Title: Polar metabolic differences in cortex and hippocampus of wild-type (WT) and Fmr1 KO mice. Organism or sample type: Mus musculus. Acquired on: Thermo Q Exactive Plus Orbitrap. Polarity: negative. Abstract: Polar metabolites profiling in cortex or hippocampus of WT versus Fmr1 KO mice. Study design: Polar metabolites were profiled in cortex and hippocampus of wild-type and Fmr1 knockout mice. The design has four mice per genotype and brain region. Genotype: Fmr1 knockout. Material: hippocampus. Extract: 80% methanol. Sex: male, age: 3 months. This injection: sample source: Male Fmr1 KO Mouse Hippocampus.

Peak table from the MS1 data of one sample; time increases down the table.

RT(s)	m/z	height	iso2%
2	225.089	8.7e4	-
2	228.089	5.3e4	-
2	239.105	5.3e4	-
2	226.073	3.9e4	-
2	230.104	3.6e4	-
2	229.084	3.6e4	-
2	242.104	3.1e4	-
4	147.067	2.7e5	-
4	146.035	1.4e5	-
4	190.073	1.1e5	-
4	176.057	5.5e4	-
4	227.105	4.7e4	-
4	255.100	3.9e4	-
4	232.084	3.2e4	-
4	226.109	3.2e4	-
12	143.107	2.8e5	-
12	91.029	1.3e5	-
14	156.056	4.1e4	-
14	212.094	3.7e4	-
14	89.013	3.4e4	-
15	120.055	2.0e5	-
15	131.035	1.9e5	-
15	105.045	1.4e5	-
15	148.051	1.2e5	-
15	150.066	1.1e5	-
15	173.046	5.3e4	-
15	119.024	4.9e4	-
15	213.089	4.8e4	-
15	210.078	4.7e4	-
15	160.051	4.5e4	-
15	216.089	3.2e4	-
17	82.028	1.0e5	-
17	134.046	6.0e4	-
17	201.113	3.0e4	-
21	143.107	2.5e5	-
25	121.028	2.6e5	-
25	124.050	1.2e5	-
25	112.984	1.1e5	-
25	152.046	4.7e4	-
25	239.105	3.2e4	-
25	126.030	3.2e4	-
25	228.089	3.0e4	-
28	91.029	7.9e4	-
31	113.034	3.4e4	-
33	131.035	2.0e5	-
33	118.040	1.8e5	-
33	183.067	6.1e4	-
33	156.056	5.7e4	-
33	214.072	3.4e4	-
34	147.067	1.0e5	-
36	136.996	4.3e4	-
39	112.984	1.0e5	-
39	87.007	4.2e4	-
40	121.028	2.6e5	-
42	115.029	3.5e4	-
43	90.008	2.3e5	-
43	134.035	1.5e5	-
43	122.035	1.3e5	-
43	142.040	3.5e4	-
44	97.039	4.7e4	-
46	136.051	2.0e5	-
46	81.044	1.5e5	-
46	110.035	1.3e5	-
46	138.066	1.0e5	-
46	86.023	9.7e4	-
46	134.071	7.9e4	-
46	111.055	6.8e4	-
46	165.077	5.8e4	-
46	94.003	4.0e4	-
46	110.043	3.9e4	-
46	159.030	3.8e4	-
46	188.057	3.7e4	-
46	200.057	3.5e4	-
46	113.034	3.3e4	-
46	176.046	3.0e4	-
47	116.024	5.5e4	-
47	150.030	4.8e4	-
47	191.093	4.6e4	-
49	120.056	3.1e5	-
49	121.051	2.8e5	-
49	105.045	2.5e5	-
49	157.051	2.4e5	-
49	150.066	2.0e5	-
49	144.056	1.5e5	-
49	177.077	1.1e5	-
49	173.046	8.6e4	-
49	146.035	7.9e4	-
49	225.089	7.3e4	-
49	202.073	7.0e4	-
49	216.089	5.9e4	-
49	158.046	5.9e4	-
49	152.046	5.8e4	-
49	174.078	5.5e4	-
49	162.078	5.3e4	-
49	174.066	5.1e4	-
49	139.050	4.4e4	-
49	160.062	4.4e4	-
49	188.093	4.4e4	-
49	224.094	4.1e4	-
49	122.071	3.6e4	-
49	176.082	3.5e4	-
49	169.051	3.5e4	-
49	197.957	3.2e4	-
49	162.030	3.0e4	-
52	112.984	1.0e5	-
52	94.037	9.8e4	-
52	133.991	3.4e4	-
53	129.091	2.1e5	-
55	123.044	1.4e5	-
58	91.029	2.6e5	-
58	121.028	2.4e5	-
59	90.008	2.3e5	-
59	112.984	9.7e4	-
59	140.045	3.0e4	-
61	131.035	2.7e5	-
61	118.040	2.3e5	-
61	214.073	4.5e4	-
61	174.078	4.0e4	-
61	200.057	3.1e4	-
62	91.029	2.7e5	-
62	198.078	1.1e5	-
62	164.046	4.4e4	-
62	203.093	4.0e4	-
62	243.100	3.7e4	-
62	191.057	3.6e4	-
62	169.051	3.3e4	-
62	155.035	3.2e4	-
62	178.061	3.0e4	-
63	121.028	2.4e5	-
63	134.046	6.5e4	-
63	199.062	3.7e4	-
65	204.088	3.9e4	-
65	160.062	3.4e4	-
65	211.073	3.2e4	-
68	162.959	3.2e4	-
68	96.968	3.2e4	-
69	122.966	3.1e4	-
71	91.029	1.8e5	-
72	153.091	4.0e4	-
72	123.901	3.6e4	-
77	114.935	3.1e4	-
78	91.029	2.6e5	-
78	176.082	3.3e4	-
80	130.040	3.0e5	-
80	120.056	3.0e5	-
80	105.045	2.8e5	-
80	134.035	2.7e5	-
80	148.051	2.7e5	-
80	118.040	2.6e5	-
80	157.051	2.5e5	-
80	92.024	2.3e5	-
80	123.055	2.0e5	-
80	147.067	1.9e5	-
80	150.066	1.8e5	-
80	122.035	1.8e5	-
80	82.040	1.6e5	-
80	124.050	1.6e5	-
80	144.056	1.5e5	-
80	175.062	1.4e5	-
80	162.066	1.3e5	-
80	146.071	1.3e5	-
80	172.062	1.1e5	-
80	189.077	1.0e5	-
80	177.077	9.3e4	-
80	108.055	8.7e4	-
80	93.008	8.1e4	-
80	116.024	8.0e4	-
80	96.055	8.0e4	-
80	133.040	7.8e4	-
80	210.078	7.4e4	-
80	95.024	7.4e4	-
80	119.024	6.8e4	-
80	74.023	6.6e4	-
80	134.071	6.4e4	-
80	99.019	6.3e4	-
80	123.019	6.0e4	-
80	184.062	5.8e4	-
80	108.038	5.5e4	-
80	107.037	5.4e4	-
80	174.078	5.3e4	-
80	152.045	5.2e4	-
80	200.057	5.1e4	-
80	162.078	5.0e4	-
80	164.046	5.0e4	-
80	164.082	4.9e4	-
80	196.062	4.7e4	-
80	100.039	4.4e4	-
80	135.030	4.3e4	-
80	211.073	4.1e4	-
80	176.046	4.0e4	-
80	120.019	3.9e4	-
80	188.057	3.7e4	-
80	230.104	3.6e4	-
80	178.061	3.6e4	-
80	205.072	3.6e4	-
80	169.051	3.6e4	-
80	188.093	3.5e4	-
80	139.050	3.5e4	-
80	193.072	3.4e4	-
80	113.034	3.3e4	-
